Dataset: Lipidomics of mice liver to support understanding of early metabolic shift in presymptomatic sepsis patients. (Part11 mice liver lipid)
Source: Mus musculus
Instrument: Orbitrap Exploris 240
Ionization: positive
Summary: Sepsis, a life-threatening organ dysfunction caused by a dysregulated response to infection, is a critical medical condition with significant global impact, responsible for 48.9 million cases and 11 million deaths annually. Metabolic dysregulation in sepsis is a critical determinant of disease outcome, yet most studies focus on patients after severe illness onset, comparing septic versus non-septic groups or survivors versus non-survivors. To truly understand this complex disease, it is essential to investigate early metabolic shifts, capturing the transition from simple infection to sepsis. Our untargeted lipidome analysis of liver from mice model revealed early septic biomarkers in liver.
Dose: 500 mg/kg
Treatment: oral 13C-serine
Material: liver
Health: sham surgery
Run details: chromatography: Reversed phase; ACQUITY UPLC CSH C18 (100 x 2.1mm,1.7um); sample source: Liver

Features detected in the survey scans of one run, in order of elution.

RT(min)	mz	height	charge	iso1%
14.12	646.553	1.7e5	-	-
14.12	694.524	1.7e5	-	-
14.12	1193.316	1.6e5	1	51
14.12	1024.339	1.5e5	-	-
14.12	817.607	1.3e5	-	-
14.13	630.580	1.2e6	1	39
14.13	798.680	1.7e5	-	-
14.14	1232.273	1.3e6	1	120
14.14	680.582	2.6e5	-	-
14.14	820.664	1.7e5	-	-
14.14	657.543	1.4e5	-	-
14.14	695.559	1.3e5	-	-
14.15	1206.233	3.6e5	-	-
14.15	1225.305	2.8e5	1	108
14.15	1218.253	2.7e5	-	-
14.15	1325.320	1.7e5	-	-
14.15	760.463	1.7e5	-	-
14.15	1322.323	1.5e5	-	-
14.15	1222.254	1.3e5	-	-
14.17	888.303	3.1e5	1	70
14.17	1282.367	1.9e5	-	-
14.17	1280.369	1.5e5	-	-
14.18	778.915	1.4e5	-	-
14.19	816.301	5.3e5	1	72
14.19	1140.733	5.3e5	1	77
14.19	1067.643	3.6e5	1	102
14.19	810.601	2.8e5	-	-
14.19	760.620	2.1e5	-	-
14.19	660.489	1.7e5	-	-
14.19	1112.702	1.6e5	-	-
14.20	749.548	9.1e5	-	-
14.20	684.203	4.4e5	1	65
14.20	758.259	3.0e5	-	-
14.20	790.584	2.3e5	-	-
14.20	616.463	2.0e5	-	-
14.20	227.450	1.8e5	-	-
14.20	759.902	1.6e5	-	-
14.20	844.678	1.4e5	-	-
14.20	740.640	1.4e5	-	-
14.20	372.244	1.4e5	-	-
14.20	527.435	1.4e5	-	-
14.21	765.521	9.2e5	1	65
14.21	1316.294	8.3e5	1	119
14.21	203.086	6.9e5	-	-
14.21	1296.565	5.9e5	-	-
14.21	1315.293	5.6e5	-	-
14.21	707.703	5.0e5	-	-
14.21	1321.377	4.5e5	-	-
14.21	616.603	4.5e5	-	-
14.21	772.623	2.9e5	-	-
14.21	745.551	2.9e5	-	-
14.21	432.280	2.7e5	-	-
14.21	1396.434	2.3e5	-	-
14.21	475.414	1.7e5	-	-
14.21	639.659	1.7e5	-	-
14.21	587.366	1.6e5	-	-
14.21	1283.364	1.6e5	-	-
14.21	603.531	1.6e5	-	-
14.21	543.340	1.3e5	-	-
14.22	837.681	1.1e6	1	48
14.22	1335.391	7.9e5	-	-
14.22	1261.329	3.2e5	1	73
14.22	1281.366	2.2e5	-	-
14.22	701.192	2.0e5	-	-
14.22	788.479	2.0e5	-	-
14.22	732.614	1.7e5	-	-
14.22	394.353	1.6e5	-	-
14.22	756.635	1.6e5	-	-
14.22	922.770	1.5e5	-	-
14.22	214.090	1.3e5	-	-
14.23	610.625	2.7e5	1	43
14.23	759.568	2.5e5	-	-
14.23	761.462	1.5e5	-	-
14.23	695.021	1.5e5	-	-
14.24	426.342	2.0e5	-	-
14.24	269.226	2.0e5	-	-
14.25	687.514	9.6e5	1	54
14.25	597.545	6.5e5	-	-
14.25	670.635	5.7e5	1	51
14.25	1232.040	5.0e5	1	72
14.25	313.274	4.3e5	-	-
14.25	341.305	3.9e5	-	-
14.25	749.485	3.8e5	-	-
14.25	755.502	3.6e5	1	30
14.25	677.486	3.5e5	1	52
14.25	704.505	2.5e5	-	-
14.25	817.472	2.1e5	-	-
14.25	710.394	1.7e5	-	-
14.25	762.463	1.6e5	-	-
14.26	681.496	5.8e5	1	42
14.26	750.408	3.9e5	-	-
14.26	950.802	2.9e5	1	56
14.27	1243.084	2.2e5	-	-
14.27	894.695	1.7e5	-	-
14.27	778.587	1.5e5	-	-
14.29	1056.275	1.2e6	1	104
14.29	640.588	7.7e5	1	52
14.29	1121.241	3.5e5	-	-
14.29	1113.339	2.7e5	-	-
14.29	761.568	2.5e5	-	-
14.29	1112.339	1.7e5	-	-
14.29	813.683	1.6e5	-	-
14.29	565.354	1.4e5	-	-
14.29	1176.306	1.3e5	-	-
14.30	645.543	1.3e6	1	39
14.30	1170.417	1.2e6	1	110
14.30	721.596	7.5e5	1	38
14.30	1156.385	5.8e5	1	100
14.30	671.559	5.7e5	1	45
14.30	1142.383	5.0e5	1	111
14.30	661.517	4.6e5	1	37
14.30	1155.381	4.0e5	-	-
14.30	716.641	3.1e5	-	-
14.30	756.613	2.9e5	1	50
14.30	668.617	1.9e5	-	-
14.30	590.551	1.8e5	-	-
14.30	1141.369	1.5e5	-	-
14.30	543.340	1.3e5	-	-
14.31	666.604	5.2e5	1	50
14.31	1137.284	2.6e5	-	-
14.31	716.523	1.5e5	-	-
14.32	771.607	4.1e5	-	-
14.32	1188.361	2.8e5	1	108
14.32	759.227	1.9e5	-	-
14.32	665.497	1.4e5	-	-
14.32	704.516	1.4e5	-	-
14.33	1130.293	6.6e5	1	99
14.33	785.619	4.0e5	-	-
14.33	770.607	3.2e5	-	-
14.33	1186.356	2.2e5	1	99
14.33	687.535	2.0e5	-	-
14.34	774.357	4.4e5	1	38
14.34	1331.225	1.7e5	-	-
14.34	784.666	1.6e5	-	-
14.35	1397.169	3.5e5	1	135
14.35	694.598	3.3e5	-	-
14.35	720.535	2.2e5	-	-
14.35	566.570	1.7e5	-	-
14.35	624.593	1.4e5	-	-
14.36	629.549	5.1e5	1	54
14.36	772.274	4.4e5	1	65
14.36	607.566	3.8e5	1	36
14.36	732.581	3.6e5	1	43
14.36	870.695	3.4e5	1	61
14.36	1277.171	3.0e5	1	84
14.36	692.664	2.9e5	-	-
14.36	750.660	2.5e5	-	-
14.36	806.586	2.0e5	-	-
14.36	643.484	1.8e5	-	-
14.36	956.209	1.6e5	-	-
14.36	718.532	1.5e5	-	-
14.36	769.565	1.4e5	-	-
14.36	699.553	1.3e5	-	-
14.36	730.574	1.3e5	-	-
14.37	693.689	8.5e5	1	56
14.37	706.682	6.4e5	-	-
14.37	738.597	4.5e5	1	54
14.37	749.750	4.0e5	1	55
14.37	735.735	3.6e5	1	74
14.37	1296.253	2.9e5	1	97
14.37	755.588	1.9e5	-	-
14.37	798.261	1.8e5	-	-
14.37	808.644	1.7e5	-	-
14.37	350.254	1.7e5	-	-
14.37	645.522	1.6e5	-	-
14.37	722.634	1.4e5	-	-
14.39	1292.216	1.1e6	1	86
14.39	656.583	3.4e5	1	54
14.39	712.645	2.0e5	1	57
14.39	807.587	1.8e5	-	-
14.39	692.619	1.7e5	-	-
14.39	684.613	1.6e5	-	-
14.39	1420.275	1.5e5	1	67
14.39	1006.720	1.4e5	-	-
14.39	753.061	1.4e5	-	-
14.39	681.845	1.4e5	-	-
14.40	660.569	1.2e6	1	42
14.40	681.688	7.1e5	1	57
14.40	894.242	3.0e5	-	-
14.40	812.696	2.8e5	1	52
14.40	834.679	2.8e5	-	-
14.40	892.245	2.7e5	1	91
14.40	680.667	2.1e5	-	-
14.40	720.614	1.4e5	-	-
14.41	934.345	7.0e5	1	88
14.41	829.715	1.8e5	1	67
14.41	667.669	1.8e5	-	-
14.41	774.563	1.5e5	-	-
14.42	671.560	2.5e5	1	63
14.42	1262.357	1.6e5	-	-
14.43	1267.262	8.1e5	1	105
14.43	1206.293	4.3e5	1	108
14.43	712.580	3.8e5	1	43
14.43	907.261	3.0e5	1	87
14.43	906.259	3.0e5	-	-
14.43	1264.354	1.9e5	1	73
14.43	869.146	1.4e5	-	-
14.44	1058.275	8.6e5	1	56
14.44	1057.276	8.0e5	-	-
14.44	1056.275	7.5e5	-	-
14.44	1409.408	5.9e5	-	-
14.44	220.935	2.5e5	-	-
14.44	408.368	1.5e5	-	-
14.44	662.832	1.5e5	-	-
14.44	840.126	1.4e5	2	74
14.44	720.873	1.4e5	-	-
14.44	811.102	1.3e5	-	-
14.45	1410.415	1.2e6	1	130
14.45	288.922	8.0e5	-	-
14.45	1390.312	6.7e5	1	105
14.45	1389.310	4.7e5	-	-
14.45	1370.207	3.8e5	-	-
14.45	1369.165	3.4e5	1	116
14.45	1395.397	3.3e5	-	-
14.45	1369.603	3.2e5	-	-
14.45	1369.214	2.8e5	-	-
14.45	732.615	2.6e5	1	49
14.45	1335.345	2.0e5	-	-
14.45	661.538	1.5e5	-	-
14.45	782.081	1.3e5	-	-
14.45	299.062	1.3e5	-	-
14.45	1477.245	1.3e5	-	-
14.46	470.369	2.3e5	-	-
14.47	278.893	2.7e5	-	-
14.48	569.433	3.8e5	-	-
14.49	626.590	1.6e5	-	-
14.49	699.679	1.4e5	-	-
14.51	791.557	1.5e5	1	69
14.52	770.628	2.9e5	1	50
14.52	775.587	2.2e5	-	-
14.52	826.691	1.5e5	1	59
14.53	784.643	1.9e5	-	-
14.54	758.607	1.3e5	-	-
14.55	906.259	1.3e6	1	82
14.55	563.422	3.7e5	1	50
14.55	1322.322	3.4e5	-	-
14.55	830.699	1.9e5	1	57
14.55	962.321	1.8e5	1	88
14.55	547.449	1.5e5	-	-
14.56	650.645	6.2e5	1	52
14.56	1323.323	5.2e5	1	95
14.56	672.627	4.5e5	1	48
14.56	1071.908	2.8e5	1	70
14.56	723.735	1.7e5	1	65
14.56	227.180	1.7e5	-	-
14.56	268.219	1.7e5	-	-
14.57	213.164	6.5e5	-	-
14.57	1266.262	6.0e5	-	-
14.57	201.164	3.8e5	-	-
14.57	818.592	1.5e5	-	-
14.57	682.598	1.4e5	-	-
14.58	1244.436	1.4e6	-	-
14.58	708.614	5.9e5	1	50
14.58	1230.403	5.0e5	1	88
14.58	1216.400	4.0e5	1	118
14.58	890.318	3.7e5	1	66
14.58	764.676	3.3e5	1	45
14.58	1229.399	3.0e5	-	-
14.58	624.629	1.9e5	1	65
14.58	646.611	1.6e5	-	-
14.58	1215.383	1.3e5	-	-
14.59	713.569	4.2e5	1	51
14.59	729.542	1.9e5	1	67
14.59	750.663	1.5e5	-	-
14.59	589.438	1.4e5	-	-
14.59	710.519	1.4e5	-	-
14.61	734.629	2.8e5	-	-
14.61	736.640	1.5e5	-	-
14.61	739.586	1.3e5	1	62
14.62	1206.301	5.7e5	1	98
14.62	1204.314	3.6e5	1	107
14.62	684.627	3.2e5	1	58
14.62	1262.366	3.1e5	1	89
14.62	662.645	3.0e5	1	54
14.62	550.474	3.0e5	1	43
14.62	705.580	2.2e5	-	-
14.62	1261.377	1.4e5	-	-
14.62	790.692	1.4e5	-	-
14.65	618.618	9.0e5	1	44
14.65	701.191	1.3e5	-	-
14.66	709.718	9.7e5	1	48
14.66	674.585	4.1e5	1	47
14.66	760.645	4.0e5	1	44
14.66	1463.329	2.7e5	1	142
14.66	781.578	2.0e5	-	-
14.66	782.578	1.9e5	-	-
14.66	695.703	1.8e5	1	42
14.66	1057.276	1.8e5	1	99
14.66	765.605	1.4e5	-	-
14.66	816.706	1.4e5	-	-
14.67	1498.464	1.3e6	1	117
14.67	1470.427	6.9e5	1	140
14.67	1484.433	6.2e5	1	136
14.67	1483.427	3.2e5	-	-
14.67	1469.423	2.1e5	-	-
14.67	1444.211	1.9e5	-	-
14.67	1443.639	1.8e5	1	142
14.67	1443.165	1.8e5	1	129
14.67	767.560	1.5e5	-	-
14.67	747.633	1.5e5	-	-
14.67	745.549	1.5e5	-	-
14.68	746.629	1.9e5	-	-
14.68	1416.277	1.8e5	1	107
14.68	768.561	1.4e5	-	-
14.73	784.644	1.1e6	1	61
14.73	789.601	7.5e5	1	61
14.73	805.574	5.9e5	1	61
14.73	812.674	4.5e5	1	63
14.73	826.692	2.5e5	1	59
14.74	1144.347	9.3e5	1	106
14.74	840.707	4.8e5	1	68
14.74	967.263	1.6e5	1	77
14.75	1008.364	4.8e5	1	87
14.75	810.660	3.4e5	1	54
14.75	815.617	2.2e5	1	48
14.75	904.760	1.8e5	1	51
14.75	831.590	1.6e5	1	63
14.75	783.533	1.5e5	-	-
14.76	684.651	9.7e5	1	45
14.76	341.305	4.6e5	1	17
14.76	715.546	4.6e5	1	53
14.76	625.577	2.7e5	1	34
14.76	705.518	2.6e5	1	36
14.76	866.723	1.5e5	1	70
14.77	607.566	1.4e6	1	46
14.77	670.634	7.5e5	1	44
14.77	698.665	3.7e5	1	61
14.77	732.542	2.0e5	1	63
14.77	1288.101	1.7e5	1	61
14.77	631.563	1.7e5	-	-
14.77	846.292	1.7e5	1	83
14.77	668.619	1.5e5	1	42
14.77	930.775	1.3e5	1	71
14.78	778.691	2.5e5	1	48
14.79	722.629	3.9e5	1	50
14.79	727.585	2.5e5	1	53
14.79	743.558	1.4e5	-	-
14.79	764.676	1.3e5	-	-
14.83	798.639	2.5e5	1	53
14.83	913.747	1.8e5	1	54
14.83	748.646	1.4e5	1	66
14.84	1318.455	7.9e5	1	123
14.84	802.388	4.2e5	1	29
14.84	1304.421	3.8e5	1	101
14.84	1303.419	2.5e5	-	-
14.84	1290.416	2.3e5	1	97
14.84	1369.183	2.0e5	1	112
14.84	1368.184	1.4e5	-	-
14.84	1283.324	1.3e5	1	121
14.85	908.790	2.8e5	1	54
14.85	683.595	2.2e5	-	-
14.85	678.639	1.3e5	-	-
14.85	565.603	1.3e5	-	-
14.86	1458.231	2.9e5	1	118
14.87	657.580	3.8e5	1	48
14.88	980.278	6.7e5	1	89
14.88	760.643	6.5e5	1	55
14.88	765.603	3.4e5	1	54
14.88	738.617	3.4e5	1	58
14.88	684.614	2.9e5	-	-
14.88	673.554	2.0e5	-	-
14.88	1278.333	1.9e5	1	109
14.88	689.569	1.6e5	1	49
14.88	635.597	1.5e5	1	47
14.89	632.634	1.1e6	1	51
14.89	688.600	6.0e5	1	51
14.89	781.577	3.3e5	1	73
14.89	816.708	2.1e5	1	57
14.90	709.720	2.5e5	1	61
14.90	786.660	2.4e5	1	69
14.92	964.337	1.9e5	-	-
14.92	965.339	1.9e5	1	84
14.92	798.661	1.7e5	1	49
14.93	788.677	5.9e5	1	53
14.93	800.716	4.6e5	1	65
14.93	753.546	3.7e5	1	61
14.94	732.617	8.3e5	1	49
14.94	1309.217	7.1e5	1	118
14.94	1308.215	5.3e5	-	-
14.94	757.648	4.2e5	-	-
14.94	786.700	3.5e5	1	62
14.94	1365.280	2.9e5	1	90
14.94	1364.279	1.9e5	-	-
14.94	1420.168	1.5e5	1	93
14.94	760.056	1.3e5	-	-
14.95	685.617	1.6e5	-	-
14.96	776.693	1.3e5	-	-
14.97	814.661	7.4e5	-	-
14.97	819.619	5.1e5	-	-
14.97	816.602	3.0e5	-	-
14.97	1148.325	1.7e5	1	75
14.97	832.577	1.4e5	-	-
14.97	1146.326	1.3e5	1	96
14.98	1218.366	6.1e5	1	109
14.98	1398.267	1.8e5	1	121
14.98	710.630	1.5e5	1	61
14.99	1464.990	1.6e5	1	82
15.00	736.645	1.4e6	1	54
15.00	741.600	8.4e5	1	50
15.00	792.707	5.9e5	1	60
